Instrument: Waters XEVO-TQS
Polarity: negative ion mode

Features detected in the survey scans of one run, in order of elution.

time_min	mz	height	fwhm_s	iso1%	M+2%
2.64	136.616	1.6e6	29	-	-
2.64	200.829	1.5e6	55	-	-
2.64	267.282	1.5e6	61	-	-
2.68	151.597	1.7e6	26	-	-
2.68	125.668	1.6e6	29	-	-
2.68	256.526	1.5e6	26	-	-
2.68	126.116	1.3e6	18	-	-
2.68	281.301	7.9e5	13	-	-
2.77	499.207	1.6e6	95	-	-
2.77	136.232	1.2e6	24	-	-
2.81	216.386	1.4e6	18	-	-
2.81	264.977	1.2e6	42	-	-
2.81	126.180	1.0e6	26	-	-
2.86	173.108	1.5e6	42	-	-
2.86	298.906	1.4e6	21	-	-
2.86	168.627	1.4e6	69	-	-
2.86	138.216	1.3e6	13	-	-
2.90	125.988	1.2e6	13	-	-
2.90	265.041	1.2e6	26	-	-
2.90	89.302	1.2e6	24	-	-
2.90	268.818	8.5e5	16	-	-
2.94	152.237	1.7e6	58	-	-
2.94	264.593	1.6e6	37	-	-
2.94	116.640	1.2e6	84	-	-
2.94	232.583	1.2e6	26	-	-
2.99	120.610	1.4e6	24	-	-
2.99	283.670	1.4e6	26	-	-
2.99	160.752	1.4e6	13	-	-
2.99	269.138	1.4e6	29	-	-
2.99	94.808	1.2e6	21	-	-
2.99	478.851	1.2e6	21	-	-
2.99	269.202	1.2e6	37	-	-
2.99	479.043	1.1e6	63	-	-
2.99	156.655	7.5e5	18	-	-
3.03	232.839	1.6e6	74	-	-
3.08	233.031	1.5e6	26	-	-
3.08	284.182	1.2e6	24	-	-
3.08	168.563	1.0e6	16	-	-
3.12	451.518	1.6e6	26	-	-
3.12	499.143	1.5e6	76	-	-
3.12	200.701	1.2e6	24	-	-
3.12	690.595	9.9e5	21	-	-
3.12	59.979	9.5e5	21	-	-
3.12	152.301	8.1e5	29	-	-
3.16	171.188	1.5e6	21	-	-
3.16	265.297	1.3e6	26	-	-
3.16	125.668	1.2e6	18	-	-
3.16	173.236	1.1e6	16	-	-
3.16	59.786	7.4e5	21	-	-
3.21	186.745	1.4e6	42	-	-
3.21	125.860	1.4e6	24	-	-
3.21	241.226	1.3e6	24	-	-
3.21	451.646	1.3e6	21	-	-
3.21	158.832	1.1e6	32	-	-
3.21	151.661	1.0e6	16	-	-
3.21	157.167	1.0e6	26	-	-
3.21	248.908	7.5e5	29	-	-
3.25	151.725	1.6e6	37	-	-
3.25	248.716	1.1e6	16	-	-
3.25	248.780	1.1e6	55	-	-
3.29	216.386	1.6e6	26	-	-
3.29	169.075	1.5e6	32	-	-
3.29	158.703	1.5e6	55	-	-
3.29	119.265	1.4e6	21	-	-
3.29	283.990	1.2e6	21	-	-
3.29	120.610	1.1e6	32	-	-
3.29	171.060	1.1e6	26	-	-
3.29	157.231	1.0e6	18	-	-
3.34	267.025	1.6e6	29	-	-
3.34	256.014	1.4e6	84	-	-
3.34	293.145	1.0e6	34	-	-
3.38	93.272	1.7e6	55	-	-
3.38	156.911	1.6e6	34	-	-
3.38	201.214	1.6e6	18	-	-
3.38	94.680	1.4e6	18	-	-
3.38	187.193	1.3e6	76	-	-
3.38	174.837	1.2e6	21	-	-
3.43	120.930	1.6e6	21	-	-
3.43	169.139	1.5e6	18	-	-
3.43	200.894	1.5e6	87	-	-
3.47	156.847	1.3e6	29	-	-
3.47	136.616	1.1e6	21	-	-
3.47	215.042	9.5e5	24	-	-
3.51	168.691	1.3e6	42	-	-
3.51	168.755	1.2e6	21	-	-
3.51	284.374	7.8e5	29	-	-
3.51	298.522	6.7e5	24	-	-
3.60	174.901	1.7e6	29	-	-
3.60	265.105	1.4e6	53	-	-
3.60	170.740	1.3e6	26	-	-
3.60	478.787	1.1e6	24	-	-
3.65	451.582	1.4e6	63	-	-
3.65	451.518	1.3e6	26	-	-
3.65	123.555	1.2e6	11	-	-
3.65	232.903	1.2e6	69	-	-
3.65	691.043	9.3e5	26	-	-
3.69	201.086	1.5e6	71	-	-
3.69	151.789	1.4e6	16	-	-
3.69	255.758	1.0e6	16	-	-
3.73	233.096	1.4e6	40	-	-
